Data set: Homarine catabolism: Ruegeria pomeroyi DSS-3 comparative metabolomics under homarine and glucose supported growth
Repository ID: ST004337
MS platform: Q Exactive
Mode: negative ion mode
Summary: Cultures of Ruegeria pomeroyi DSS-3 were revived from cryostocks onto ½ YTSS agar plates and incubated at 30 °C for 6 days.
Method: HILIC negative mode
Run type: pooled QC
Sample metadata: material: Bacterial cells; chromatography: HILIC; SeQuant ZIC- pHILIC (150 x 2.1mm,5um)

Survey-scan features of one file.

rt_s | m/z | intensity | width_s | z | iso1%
1285 | 180.0407 | 5.2e4 | 27 | - | -
1285 | 125.0708 | 4.2e4 | 40 | - | -
1285 | 230.0679 | 4.2e4 | 73 | - | -
1285 | 148.0617 | 3.9e4 | 28 | - | -
1286 | 134.9807 | 9.1e4 | 106 | - | -
1286 | 174.9735 | 4.7e4 | 99 | - | -
1286 | 84.9894 | 3.7e4 | 62 | - | -
1287 | 158.9077 | 8.5e4 | 29 | - | -
1287 | 160.9090 | 8.5e4 | 24 | - | -
1287 | 227.2925 | 3.6e4 | 8 | - | -
1289 | 126.0184 | 4.5e4 | 60 | - | -
1289 | 137.0709 | 4.4e4 | 19 | - | -
1289 | 79.0289 | 4.3e4 | 56 | - | -
1289 | 82.0478 | 3.6e4 | 26 | - | -
1289 | 121.0032 | 3.0e4 | 21 | - | -
1290 | 157.9083 | 5.4e4 | 32 | - | -
1291 | 102.9874 | 8.0e4 | 33 | - | -
1291 | 61.0165 | 5.2e4 | 10 | - | -
1291 | 192.0771 | 4.3e4 | 65 | - | -
1291 | 239.1048 | 4.1e4 | 15 | - | -
1291 | 267.1000 | 4.0e4 | 8 | - | -
1291 | 215.0933 | 3.7e4 | 17 | - | -
1291 | 124.0140 | 3.5e4 | 13 | - | -
1291 | 99.0075 | 3.4e4 | 18 | - | -
1291 | 188.0933 | 3.3e4 | 9 | - | -
1291 | 114.0184 | 1.4e5 | 165 | - | -
1291 | 161.0823 | 9.6e4 | 19 | - | -
1291 | 89.0132 | 9.6e4 | 24 | - | -
1291 | 220.0835 | 5.7e4 | 19 | - | -
1291 | 255.0999 | 5.7e4 | 22 | - | -
1291 | 143.0352 | 4.8e4 | 36 | - | -
1291 | 244.0837 | 4.7e4 | 16 | - | -
1291 | 242.1044 | 4.0e4 | 18 | - | -
1291 | 240.0889 | 4.0e4 | 29 | - | -
1291 | 221.0673 | 3.5e4 | 15 | - | -
1291 | 173.9567 | 3.2e4 | 8 | - | -
1292 | 94.9918 | 1.9e5 | 63 | - | -
1292 | 226.0731 | 4.7e4 | 19 | - | -
1292 | 165.0186 | 3.8e4 | 14 | - | -
1292 | 192.0884 | 3.6e4 | 9 | - | -
1292 | 96.0441 | 3.3e4 | 17 | - | -
1293 | 211.0732 | 4.9e4 | 8 | - | -
1293 | 108.0442 | 3.6e4 | 24 | - | -
1295 | 147.0189 | 3.8e4 | 12 | - | -
1295 | 162.9591 | 3.7e4 | 19 | - | -
1296 | 61.0260 | 4.5e4 | 29 | - | -
1296 | 227.2892 | 4.1e4 | 59 | - | -
1296 | 142.9621 | 3.3e4 | 30 | - | -
1296 | 103.0387 | 3.0e4 | 8 | - | -
1297 | 213.0891 | 5.7e4 | 12 | - | -
1297 | 122.0711 | 4.8e4 | 66 | - | -
1297 | 237.1242 | 4.7e4 | 74 | - | -
1297 | 96.9835 | 3.7e4 | 20 | - | -
1297 | 232.9239 | 3.7e4 | 29 | - | -
1297 | 172.0701 | 3.6e4 | 24 | - | -
1298 | 90.0085 | 2.0e5 | 50 | - | -
1300 | 137.0709 | 3.3e4 | 7 | - | -
1301 | 123.0300 | 5.4e4 | 23 | - | -
1301 | 122.0235 | 3.9e4 | 7 | - | -
1302 | 107.0367 | 5.2e4 | 10 | - | -
1302 | 165.0184 | 3.4e4 | 10 | - | -
1302 | 141.9652 | 3.2e4 | 32 | - | -
1303 | 93.0445 | 5.0e4 | 72 | - | -
1303 | 189.0410 | 4.1e4 | 21 | - | -
1303 | 148.0618 | 3.8e4 | 8 | - | -
1303 | 237.0891 | 3.0e4 | 9 | - | -
1304 | 97.0030 | 5.4e4 | 33 | - | -
1304 | 234.0993 | 3.2e4 | 9 | - | -
1306 | 83.0319 | 4.4e4 | 12 | - | -
1306 | 61.0267 | 4.0e4 | 20 | - | -
1308 | 80.0105 | 4.8e4 | 111 | - | -
1308 | 149.9617 | 4.2e4 | 57 | - | -
1308 | 93.0333 | 1.1e5 | 144 | - | -
1308 | 117.0446 | 7.5e4 | 8 | - | -
1308 | 122.0712 | 3.6e4 | 8 | - | -
1309 | 112.0504 | 3.5e4 | 41 | - | -
1311 | 61.0008 | 2.7e5 | 7 | - | -
1311 | 209.0674 | 3.7e4 | 21 | - | -
1311 | 94.9630 | 3.4e4 | 41 | - | -
1312 | 84.0442 | 3.0e4 | 17 | - | -
1314 | 61.0167 | 8.0e4 | 9 | - | -
1315 | 61.0040 | 5.0e4 | 40 | - | -
1315 | 155.0353 | 3.7e4 | 20 | - | -
1315 | 239.1048 | 3.5e4 | 4 | - | -
1315 | 149.0822 | 3.2e4 | 14 | - | -
1315 | 126.0661 | 3.0e4 | 8 | - | -
1315 | 258.9439 | 3.0e4 | 9 | - | -
1316 | 148.0618 | 4.8e4 | 5 | - | -
1318 | 229.0839 | 4.1e4 | 10 | - | -
1319 | 259.0948 | 3.4e4 | 5 | - | -
1319 | 122.0236 | 3.4e4 | 15 | - | -
1319 | 103.0289 | 3.1e4 | 8 | - | -
1319 | 109.0031 | 3.1e4 | 9 | - | -
1319 | 139.0138 | 3.0e4 | 8 | - | -
1320 | 61.0142 | 9.3e4 | 16 | - | -
1321 | 218.1041 | 3.0e4 | 8 | - | -
1322 | 61.0082 | 4.2e4 | 9 | - | -
1322 | 182.0463 | 3.9e4 | 8 | - | -
1322 | 115.0056 | 3.5e4 | 13 | - | -
1322 | 170.0562 | 3.3e4 | 9 | - | -
1322 | 188.0821 | 3.2e4 | 9 | - | -
1323 | 230.0679 | 6.1e4 | 8 | - | -
1323 | 108.0272 | 2.9e4 | 17 | - | -
1324 | 222.9296 | 5.4e4 | 13 | - | -
1324 | 180.0407 | 5.1e4 | 12 | - | -
1324 | 119.0351 | 4.3e4 | 10 | - | -
1324 | 69.0162 | 4.2e4 | 10 | - | -
1324 | 167.0453 | 3.7e4 | 10 | - | -
1324 | 96.0442 | 3.4e4 | 26 | - | -
1324 | 164.0568 | 3.4e4 | 30 | - | -
1324 | 96.0190 | 3.0e4 | 18 | - | -
1324 | 201.0889 | 3.0e4 | 12 | - | -
1324 | 186.0777 | 2.2e5 | 207 | - | -
1324 | 140.0454 | 1.5e5 | 27 | - | -
1324 | 206.0677 | 5.2e4 | 23 | - | -
1324 | 189.0410 | 5.0e4 | 31 | - | -
1324 | 143.0352 | 4.4e4 | 11 | - | -
1324 | 154.0248 | 3.8e4 | 37 | - | -
1324 | 242.1044 | 3.5e4 | 11 | - | -
1324 | 174.0414 | 3.1e4 | 10 | - | -
1324 | 124.0392 | 3.0e4 | 24 | - | -
1325 | 112.0027 | 3.8e4 | 58 | - | -
1326 | 322.9183 | 4.7e4 | 10 | - | -
1327 | 165.0184 | 3.6e4 | 30 | - | -
1329 | 143.0703 | 3.7e4 | 21 | - | -
1330 | 101.0595 | 1.2e5 | 315 | - | -
1330 | 227.2897 | 6.3e4 | 37 | - | -
1330 | 105.9347 | 4.1e4 | 16 | - | -
1330 | 173.9566 | 3.6e4 | 11 | - | -
1330 | 194.9051 | 2.9e4 | 5 | - | -
1331 | 122.9664 | 4.1e4 | 55 | - | -
1331 | 166.9565 | 4.0e4 | 15 | - | -
1331 | 92.0129 | 3.9e4 | 33 | - | -
1332 | 225.0889 | 6.3e4 | 91 | - | -
1332 | 61.0367 | 4.1e4 | 7 | - | -
1332 | 61.0266 | 3.9e4 | 14 | - | -
1332 | 199.1698 | 3.9e4 | 15 | - | -
1332 | 156.9388 | 3.6e4 | 53 | - | -
1332 | 215.0933 | 3.5e4 | 46 | - | -
1333 | 213.0735 | 7.2e4 | 8 | - | -
1333 | 196.0720 | 3.2e4 | 4 | - | -
1334 | 213.0881 | 5.7e4 | 8 | - | -
1334 | 226.0730 | 5.6e4 | 24 | - | -
1334 | 84.9894 | 4.7e4 | 24 | - | -
1334 | 194.0564 | 4.3e4 | 9 | - | -
1334 | 242.1042 | 3.8e4 | 14 | - | -
1334 | 188.0935 | 3.6e4 | 20 | - | -
1334 | 137.0709 | 3.5e4 | 22 | - | -
1334 | 162.9593 | 3.3e4 | 10 | - | -
1334 | 116.9584 | 3.2e4 | 9 | - | -
1334 | 96.0317 | 3.1e4 | 7 | - | -
1335 | 152.0456 | 2.1e5 | 29 | - | -
1335 | 139.0502 | 1.6e5 | 37 | - | -
1335 | 94.0034 | 1.1e5 | 9 | - | -
1335 | 137.0458 | 1.0e5 | 16 | - | -
1335 | 115.0137 | 1.0e5 | 6 | - | -
1335 | 135.0300 | 1.0e5 | 35 | - | -
1335 | 158.0462 | 7.6e4 | 15 | - | -
1335 | 176.0651 | 4.8e4 | 10 | - | -
1335 | 112.0504 | 4.6e4 | 15 | - | -
1335 | 96.0190 | 3.2e4 | 7 | - | -
1335 | 118.0034 | 3.0e4 | 4 | - | -
1336 | 61.0163 | 8.6e4 | 14 | - | -
1336 | 104.0242 | 7.5e4 | 8 | - | -
1336 | 99.0551 | 6.1e4 | 22 | - | -
1336 | 240.0888 | 3.3e4 | 11 | - | -
1337 | 107.0367 | 4.7e4 | 6 | - | -
1338 | 214.0800 | 6.7e4 | 17 | - | -
1338 | 185.0461 | 4.7e4 | 35 | - | -
1338 | 157.0112 | 3.8e4 | 40 | - | -
1339 | 222.9146 | 4.9e4 | 25 | - | -
1339 | 257.9472 | 3.1e4 | 9 | - | -
1339 | 231.0884 | 3.0e4 | 15 | - | -
1340 | 71.0125 | 5.1e4 | 34 | - | -
1340 | 153.0659 | 5.0e4 | 11 | - | -
1340 | 178.0726 | 4.2e4 | 45 | - | -
1340 | 119.0351 | 4.1e4 | 19 | - | -
1341 | 213.0883 | 6.6e4 | 12 | - | -
1342 | 208.9493 | 3.1e4 | 10 | - | -
1343 | 150.9584 | 4.6e4 | 106 | - | -
1343 | 284.2677 | 4.0e4 | 33 | - | -
1343 | 248.9731 | 3.9e4 | 21 | - | -
1343 | 226.0730 | 3.7e4 | 9 | - | -
1343 | 96.9835 | 3.1e4 | 8 | - | -
1344 | 82.9597 | 3.0e4 | 9 | - | -
1345 | 213.0733 | 7.7e4 | 9 | - | -
1345 | 229.0840 | 5.4e4 | 18 | - | -
1345 | 244.0838 | 4.8e4 | 41 | - | -
1345 | 151.0696 | 4.5e4 | 36 | - | -
1345 | 206.0678 | 4.3e4 | 17 | - | -
1345 | 187.0731 | 4.0e4 | 12 | - | -
1345 | 192.0406 | 3.6e4 | 7 | - | -
1345 | 152.0343 | 3.5e4 | 9 | - | -
1345 | 93.0275 | 3.0e4 | 12 | - | -
1346 | 122.0235 | 3.4e4 | 14 | - | -
1347 | 199.1699 | 4.1e4 | 13 | - | -
1347 | 122.0541 | 3.7e4 | 10 | - | -
1348 | 222.9145 | 5.6e4 | 10 | - | -
1348 | 227.2908 | 5.1e4 | 20 | - | -
1348 | 83.0318 | 4.0e4 | 35 | - | -
1348 | 173.9568 | 3.4e4 | 8 | - | -
1349 | 61.0266 | 3.7e4 | 7 | - | -
1349 | 194.9053 | 3.0e4 | 9 | - | -
1350 | 61.0256 | 4.4e4 | 7 | - | -
1350 | 122.9664 | 3.5e4 | 15 | - | -
1351 | 238.9483 | 9.1e4 | 52 | - | -
1351 | 338.8954 | 4.9e4 | 47 | - | -
1351 | 234.0993 | 3.1e4 | 8 | - | -
1352 | 171.1018 | 3.2e4 | 9 | - | -
1352 | 242.1044 | 3.1e4 | 12 | - | -
1354 | 322.9182 | 3.9e4 | 11 | - | -
1354 | 165.0185 | 3.4e4 | 8 | - | -
1355 | 147.0553 | 5.3e4 | 53 | - | -
1355 | 213.0882 | 4.6e4 | 12 | - | -
1355 | 116.0191 | 3.7e4 | 8 | - | -
1355 | 232.9241 | 3.2e4 | 8 | - | -
1356 | 163.0504 | 3.1e4 | 8 | - | -
1357 | 102.0184 | 4.2e4 | 31 | - | -
1357 | 61.0093 | 3.8e4 | 12 | - | -
1358 | 82.9597 | 3.0e4 | 7 | - | -
1358 | 256.8902 | 3.0e4 | 7 | - | -
1359 | 156.9388 | 3.0e4 | 16 | - | -
1360 | 192.9716 | 4.3e4 | 29 | - | -
1360 | 196.0721 | 3.4e4 | 9 | - | -
1360 | 119.0351 | 3.4e4 | 8 | - | -
1360 | 121.0031 | 3.4e4 | 36 | - | -
1361 | 84.9894 | 4.9e4 | 16 | - | -
1361 | 115.0024 | 3.9e4 | 32 | - | -
1362 | 61.0042 | 5.2e4 | 7 | - | -
1363 | 214.0803 | 7.3e4 | 29 | - | -
1363 | 174.9736 | 5.6e4 | 42 | - | -
1363 | 164.9384 | 3.3e4 | 28 | - | -
1364 | 61.0165 | 8.7e4 | 13 | - | -
1365 | 172.9760 | 1.4e5 | 134 | - | -
1365 | 188.0934 | 4.6e4 | 22 | - | -
1365 | 147.0190 | 3.8e4 | 12 | - | -
1366 | 280.9053 | 6.5e4 | 30 | - | -
1366 | 178.0726 | 3.6e4 | 10 | - | -
1366 | 192.0408 | 3.1e4 | 7 | - | -
1367 | 158.0714 | 5.4e4 | 45 | - | -
1367 | 226.0731 | 4.1e4 | 13 | - | -
1367 | 132.0293 | 3.9e4 | 11 | - | -
1367 | 105.9347 | 3.4e4 | 7 | - | -
1368 | 148.0618 | 3.8e4 | 7 | - | -
1369 | 61.0043 | 6.1e4 | 23 | - | -
1369 | 222.9296 | 5.2e4 | 30 | - | -
1369 | 246.9298 | 4.4e4 | 8 | - | -
1369 | 169.0609 | 4.4e4 | 14 | - | -
1369 | 141.0004 | 4.3e4 | 34 | - | -
1369 | 232.9239 | 3.7e4 | 13 | - | -
1370 | 92.0493 | 6.8e4 | 56 | - | -
1370 | 93.0275 | 4.6e4 | 18 | - | -
1371 | 98.0347 | 1.6e5 | 17 | - | -
1371 | 107.0367 | 8.4e4 | 12 | - | -
1371 | 61.0262 | 5.3e4 | 12 | - | -
1371 | 82.0479 | 4.2e4 | 52 | - | -
1371 | 126.0661 | 3.0e4 | 7 | - | -
1372 | 94.0285 | 1.7e5 | 14 | - | -
1372 | 199.1698 | 4.5e4 | 7 | - | -
1372 | 217.0837 | 3.6e4 | 9 | - | -
1372 | 80.0107 | 3.6e4 | 17 | - | -
1372 | 128.0090 | 3.5e4 | 11 | - | -
1373 | 157.0861 | 4.6e4 | 7 | - | -
1373 | 132.0386 | 4.2e4 | 13 | - | -
1374 | 155.0353 | 5.0e4 | 15 | - | -
1374 | 237.0891 | 4.0e4 | 8 | - | -
1374 | 227.0684 | 3.7e4 | 8 | - | -
1376 | 161.0459 | 2.4e5 | 17 | - | -
1376 | 199.0732 | 4.3e4 | 27 | - | -
1376 | 84.0442 | 4.2e4 | 10 | - | -
1376 | 166.0250 | 3.0e4 | 11 | - | -
1378 | 256.9465 | 7.6e4 | 31 | - | -
1378 | 208.9493 | 5.8e4 | 24 | - | -
1378 | 158.9077 | 5.1e4 | 6 | - | -
1378 | 171.1382 | 5.1e4 | 19 | - | -
1378 | 164.9385 | 4.7e4 | 16 | - | -
1378 | 259.0950 | 4.6e4 | 7 | - | -
1378 | 143.0703 | 3.5e4 | 7 | - | -
1378 | 160.0701 | 3.3e4 | 8 | - | -
1379 | 84.9894 | 5.6e4 | 11 | - | -
1380 | 211.0731 | 5.1e4 | 16 | - | -
1380 | 119.0432 | 4.0e4 | 9 | - | -
1382 | 98.0347 | 1.6e5 | 7 | - | -
1382 | 126.0297 | 1.4e5 | 23 | - | -
1382 | 78.9577 | 5.4e4 | 44 | - | -
1382 | 93.0275 | 5.0e4 | 12 | - | -
1382 | 215.0683 | 3.6e4 | 8 | - | -
1382 | 148.0699 | 3.3e4 | 6 | - | -
1383 | 148.0617 | 4.8e4 | 10 | - | -
1383 | 219.0519 | 3.7e4 | 11 | - | -
1383 | 271.0950 | 3.4e4 | 19 | - | -
1383 | 194.9053 | 3.0e4 | 8 | - | -
1384 | 61.0168 | 7.6e4 | 21 | - | -
1384 | 158.0543 | 4.6e4 | 9 | - | -
1384 | 253.0843 | 3.3e4 | 9 | - | -
1384 | 192.0520 | 3.3e4 | 17 | - | -
1384 | 115.0024 | 3.0e4 | 5 | - | -
1385 | 61.0038 | 6.4e4 | 17 | - | -
1385 | 161.0540 | 4.4e4 | 7 | - | -
1385 | 172.0702 | 4.2e4 | 10 | - | -
1385 | 204.0521 | 4.2e4 | 8 | - | -
1385 | 108.0321 | 4.1e4 | 24 | - | -
1386 | 213.0877 | 5.4e4 | 14 | - | -
1386 | 173.9767 | 4.5e4 | 12 | - | -
1386 | 128.0090 | 4.2e4 | 13 | - | -
1387 | 190.9742 | 1.8e5 | 51 | - | -
1387 | 61.9980 | 1.1e5 | 51 | - | -
1387 | 61.0258 | 7.5e4 | 12 | - | -
1387 | 157.0113 | 4.2e4 | 9 | - | -
1387 | 256.8906 | 4.1e4 | 6 | - | -
1387 | 139.0614 | 4.1e4 | 24 | - | -
1387 | 157.9084 | 3.5e4 | 12 | - | -
1387 | 99.0075 | 3.5e4 | 9 | - | -
1387 | 197.0673 | 3.3e4 | 7 | - | -
1388 | 128.0454 | 5.1e4 | 7 | - | -
1389 | 116.0191 | 4.6e4 | 15 | - | -
1390 | 272.9241 | 9.2e4 | 12 | - | -
1390 | 256.2362 | 4.0e4 | 8 | - | -
1391 | 121.0032 | 4.8e4 | 12 | - | -
1391 | 190.9180 | 3.7e4 | 17 | - | -
1393 | 133.9840 | 1.2e5 | 43 | - | -
1393 | 214.0792 | 8.4e4 | 15 | - | -
1393 | 218.1043 | 5.4e4 | 5 | - | -
1393 | 119.0477 | 3.7e4 | 18 | - | -
1394 | 76.9901 | 2.6e5 | 91 | - | -
1394 | 188.9537 | 9.4e4 | 40 | - | -
1394 | 137.0709 | 5.1e4 | 17 | - | -
1394 | 154.9465 | 4.3e4 | 13 | - | -
1394 | 172.9695 | 4.1e4 | 20 | - | -
1394 | 80.0241 | 3.1e4 | 6 | - | -
1395 | 150.9584 | 6.0e4 | 26 | - | -
1395 | 242.1044 | 5.1e4 | 40 | - | -
1395 | 143.0703 | 4.8e4 | 8 | - | -
1395 | 107.0602 | 4.8e4 | 17 | - | -
1395 | 262.9016 | 3.1e4 | 6 | - | -
1395 | 61.0092 | 5.3e4 | 10 | - | -
1395 | 103.0025 | 4.6e4 | 7 | - | -
1396 | 98.0347 | 2.2e5 | 16 | - | -
1396 | 121.0589 | 6.0e4 | 29 | - | -
1396 | 274.9089 | 5.8e4 | 10 | - | -
1396 | 124.0585 | 4.1e4 | 9 | - | -
1397 | 110.0368 | 5.0e4 | 10 | - | -
1398 | 206.9519 | 1.5e5 | 59 | - | -
1398 | 208.9492 | 6.5e4 | 12 | - | -
1398 | 201.0411 | 5.4e4 | 8 | - | -
1398 | 61.0256 | 5.0e4 | 5 | - | -
1398 | 173.9768 | 4.5e4 | 15 | - | -
1399 | 240.0889 | 8.4e4 | 33 | - | -
1399 | 258.0996 | 5.7e4 | 31 | - | -
1399 | 184.0719 | 5.6e4 | 16 | - | -
1399 | 257.0792 | 5.3e4 | 16 | - | -
1399 | 215.0933 | 5.2e4 | 28 | - | -
1399 | 207.9527 | 5.1e4 | 34 | - | -
1399 | 118.0077 | 4.3e4 | 10 | - | -
1399 | 208.0835 | 3.9e4 | 10 | - | -
1399 | 285.1106 | 3.5e4 | 9 | - | -
1400 | 125.0538 | 4.4e4 | 6 | - | -
1401 | 116.9273 | 1.7e5 | 15 | - | -
1402 | 100.9843 | 1.4e5 | 92 | - | -
1402 | 231.0883 | 9.6e4 | 15 | - | -
1402 | 158.9078 | 5.5e4 | 18 | - | -
1402 | 262.0945 | 5.4e4 | 9 | - | -
1402 | 231.0993 | 3.8e4 | 7 | - | -
1403 | 151.0503 | 2.2e5 | 28 | - | -
1403 | 259.0949 | 5.7e4 | 18 | - | -
1403 | 192.0884 | 5.1e4 | 16 | - | -
1403 | 188.0651 | 5.0e4 | 8 | - | -
1403 | 61.0265 | 4.8e4 | 8 | - | -
1403 | 256.2362 | 3.7e4 | 10 | - | -
1404 | 149.0346 | 2.2e5 | 16 | - | -
1404 | 198.0779 | 1.3e5 | 54 | - | -
1404 | 243.0998 | 7.3e4 | 40 | - | -
1404 | 191.9748 | 7.2e4 | 10 | - | -
1404 | 138.0379 | 7.1e4 | 20 | - | -
1404 | 225.0889 | 7.1e4 | 16 | - | -
1404 | 108.0321 | 6.2e4 | 17 | - | -
1404 | 211.0830 | 4.7e4 | 11 | - | -
1404 | 216.0523 | 4.6e4 | 6 | - | -
1404 | 267.1001 | 4.2e4 | 14 | - | -
1404 | 160.0700 | 3.5e4 | 6 | - | -
1405 | 121.0279 | 7.9e4 | 5 | - | -
1405 | 94.9630 | 5.8e4 | 20 | - | -
1405 | 192.0520 | 4.4e4 | 13 | - | -
1405 | 170.0463 | 3.9e4 | 8 | - | -
1405 | 123.0665 | 3.9e4 | 17 | - | -
1405 | 132.0385 | 3.8e4 | 18 | - | -
1406 | 88.0027 | 2.4e5 | 118 | - | -
1406 | 196.0622 | 7.9e4 | 44 | - | -
1406 | 158.0714 | 7.2e4 | 29 | - | -
1406 | 271.0950 | 5.6e4 | 7 | - | -
1406 | 148.0617 | 5.5e4 | 17 | - | -
1406 | 157.0609 | 5.3e4 | 12 | - | -
1406 | 146.0461 | 5.2e4 | 10 | - | -
1406 | 199.0729 | 4.7e4 | 7 | - | -
1406 | 90.0183 | 4.4e4 | 10 | - | -
1407 | 146.0713 | 2.0e5 | 116 | - | -
1407 | 156.0558 | 9.8e4 | 68 | - | -
1407 | 229.0727 | 9.7e4 | 17 | - | -
1407 | 183.0668 | 8.2e4 | 11 | - | -
1407 | 151.0696 | 6.7e4 | 39 | - | -
